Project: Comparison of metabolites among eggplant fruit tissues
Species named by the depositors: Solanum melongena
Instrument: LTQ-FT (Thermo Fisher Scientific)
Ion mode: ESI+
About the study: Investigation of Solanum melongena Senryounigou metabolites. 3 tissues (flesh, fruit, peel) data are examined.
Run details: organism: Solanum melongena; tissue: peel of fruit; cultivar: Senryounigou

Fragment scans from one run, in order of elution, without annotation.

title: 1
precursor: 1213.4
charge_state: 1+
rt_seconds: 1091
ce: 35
Peak m/z   Rel. Int.
=====================
1195.2     100
741.1      65
1033.2     48
579.2      32
1034.3     29
903.3      25
742.2      23
1196.2     14
580.1      13
904.3      10
1194.0     10
851.2      6
597.2      6
1192.7     6
END

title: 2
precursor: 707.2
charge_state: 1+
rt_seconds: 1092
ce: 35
Peak m/z   Rel. Int.
=====================
323.1      100
514.8      29
497.1      21
689.5      5
295.3      4
277.2      3
END

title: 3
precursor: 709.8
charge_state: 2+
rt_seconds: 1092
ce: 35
Peak m/z   Rel. Int.
=====================
628.6      100
629.2      71
324.1      70
323.1      57
401.9      38
515.9      33
802.2      31
964.2      26
514.9      20
629.9      20
627.6      19
498.2      17
293.2      15
803.4      13
END

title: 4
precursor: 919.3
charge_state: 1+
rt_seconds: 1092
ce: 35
Peak m/z   Rel. Int.
=====================
303.2      100
757.1      76
758.2      25
465.0      23
304.3      12
466.2      4
END

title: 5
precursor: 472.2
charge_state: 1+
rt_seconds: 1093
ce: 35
Peak m/z   Rel. Int.
=====================
455.3      100
454.3      55
383.3      37
384.2      22
401.2      21
456.3      20
397.2      15
453.3      7
220.3      6
402.3      5
398.3      5
308.2      4
206.2      3
222.1      3
END

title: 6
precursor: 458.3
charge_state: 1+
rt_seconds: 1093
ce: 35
Peak m/z   Rel. Int.
=====================
222.2      100
441.4      18
223.2      12
165.2      8
440.3      7
442.4      6
220.3      6
221.6      5
293.3      3
206.3      3
END

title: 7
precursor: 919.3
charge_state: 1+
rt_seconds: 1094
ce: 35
Peak m/z   Rel. Int.
=====================
303.1      100
757.1      90
465.2      25
758.2      21
304.2      12
466.1      4
END

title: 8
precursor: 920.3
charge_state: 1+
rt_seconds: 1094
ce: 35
Peak m/z   Rel. Int.
=====================
303.1      100
757.1      92
758.2      31
465.1      27
304.1      16
759.3      7
466.2      6
305.2      2
END

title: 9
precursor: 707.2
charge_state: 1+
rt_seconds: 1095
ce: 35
Peak m/z   Rel. Int.
=====================
323.2      100
514.9      31
497.1      19
689.4      7
295.2      5
277.2      2
END

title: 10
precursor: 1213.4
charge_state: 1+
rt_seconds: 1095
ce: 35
Peak m/z   Rel. Int.
=====================
1195.2     100
1033.1     52
741.2      51
1034.2     31
579.2      19
1196.2     19
742.2      16
903.3      12
1151.2     9
580.2      6
1170.3     6
1169.4     5
1013.1     5
904.4      4
END

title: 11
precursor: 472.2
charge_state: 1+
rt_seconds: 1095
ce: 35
Peak m/z   Rel. Int.
=====================
455.3      100
454.4      57
383.3      39
456.3      23
384.3      22
401.2      21
397.2      16
220.1      14
308.4      9
453.4      7
222.3      6
221.2      6
398.3      5
402.3      4
END

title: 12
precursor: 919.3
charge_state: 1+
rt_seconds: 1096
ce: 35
Peak m/z   Rel. Int.
=====================
303.1      100
757.1      83
758.1      26
465.1      25
304.1      13
466.3      5
END

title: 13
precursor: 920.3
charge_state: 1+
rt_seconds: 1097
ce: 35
Peak m/z   Rel. Int.
=====================
303.2      100
757.1      89
758.2      25
465.1      23
304.2      13
759.3      7
466.1      3
END

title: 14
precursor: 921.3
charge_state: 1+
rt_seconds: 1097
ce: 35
Peak m/z   Rel. Int.
=====================
303.2      100
757.1      93
758.1      38
465.1      29
304.2      17
759.2      8
466.2      5
305.1      3
END

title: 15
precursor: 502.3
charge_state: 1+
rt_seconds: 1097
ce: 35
Peak m/z   Rel. Int.
=====================
310.3      100
250.2      23
311.3      17
293.3      9
485.4      5
236.3      3
193.1      3
484.4      2
251.3      2
END

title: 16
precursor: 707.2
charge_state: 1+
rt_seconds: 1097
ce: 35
Peak m/z   Rel. Int.
=====================
323.2      100
514.9      40
497.2      28
689.4      11
690.4      4
295.3      4
305.1      3
249.3      3
277.2      2
END

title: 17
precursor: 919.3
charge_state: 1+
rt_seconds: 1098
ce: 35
Peak m/z   Rel. Int.
=====================
303.1      100
757.2      80
465.1      24
758.2      23
304.2      12
466.2      3
END

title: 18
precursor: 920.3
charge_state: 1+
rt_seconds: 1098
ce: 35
Peak m/z   Rel. Int.
=====================
303.1      100
757.2      87
758.2      28
465.1      22
304.1      16
466.2      5
759.1      4
END

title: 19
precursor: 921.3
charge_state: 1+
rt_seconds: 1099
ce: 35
Peak m/z   Rel. Int.
=====================
303.1      100
757.1      98
758.2      34
465.2      24
304.2      16
759.2      8
466.2      5
305.3      3
END

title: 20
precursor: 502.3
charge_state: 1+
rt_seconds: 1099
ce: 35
Peak m/z   Rel. Int.
=====================
310.3      100
250.2      21
311.4      15
293.2      10
485.3      5
193.3      3
236.2      3
251.2      3
222.3      2
END

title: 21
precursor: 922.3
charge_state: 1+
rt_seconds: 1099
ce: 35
Peak m/z   Rel. Int.
=====================
758.2      100
303.1      71
304.1      42
757.3      33
759.2      25
466.1      16
465.1      13
305.1      7
760.2      6
467.3      4
END

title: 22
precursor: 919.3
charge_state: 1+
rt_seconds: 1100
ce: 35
Peak m/z   Rel. Int.
=====================
303.2      100
757.1      87
758.2      24
465.1      23
304.2      14
466.2      4
END

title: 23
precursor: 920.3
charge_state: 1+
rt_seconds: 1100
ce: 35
Peak m/z   Rel. Int.
=====================
303.2      100
757.1      96
758.2      31
465.2      26
304.2      15
759.2      6
466.2      5
305.2      2
END

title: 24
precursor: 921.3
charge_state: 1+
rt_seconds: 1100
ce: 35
Peak m/z   Rel. Int.
=====================
757.1      100
303.2      98
758.1      34
465.1      27
304.2      19
759.2      11
466.2      7
END

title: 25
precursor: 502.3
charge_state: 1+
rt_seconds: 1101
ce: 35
Peak m/z   Rel. Int.
=====================
310.3      100
250.2      21
311.3      15
293.2      12
222.1      6
485.3      5
193.1      4
236.2      3
484.3      3
251.3      2
294.3      2
END

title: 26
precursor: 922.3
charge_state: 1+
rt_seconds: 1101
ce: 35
Peak m/z   Rel. Int.
=====================
758.2      100
303.1      72
304.2      43
757.3      27
759.2      27
466.1      16
465.2      15
305.2      7
760.2      6
467.1      3
END

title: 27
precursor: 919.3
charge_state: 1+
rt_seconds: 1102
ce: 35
Peak m/z   Rel. Int.
=====================
303.1      100
757.2      81
465.2      24
758.2      23
304.1      12
466.2      3
END

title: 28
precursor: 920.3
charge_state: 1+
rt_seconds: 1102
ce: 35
Peak m/z   Rel. Int.
=====================
303.1      100
757.1      98
758.1      33
465.1      26
304.2      15
466.1      6
759.2      6
END

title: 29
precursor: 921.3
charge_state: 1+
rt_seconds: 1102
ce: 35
Peak m/z   Rel. Int.
=====================
757.2      100
303.1      96
465.2      33
758.2      30
304.1      17
759.3      8
466.2      6
END

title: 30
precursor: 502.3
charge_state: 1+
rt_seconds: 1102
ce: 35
Peak m/z   Rel. Int.
=====================
310.3      100
293.2      19
250.1      16
311.3      16
222.2      15
485.3      4
252.2      4
193.2      4
236.2      4
251.2      3
239.2      3
294.3      3
340.3      2
END
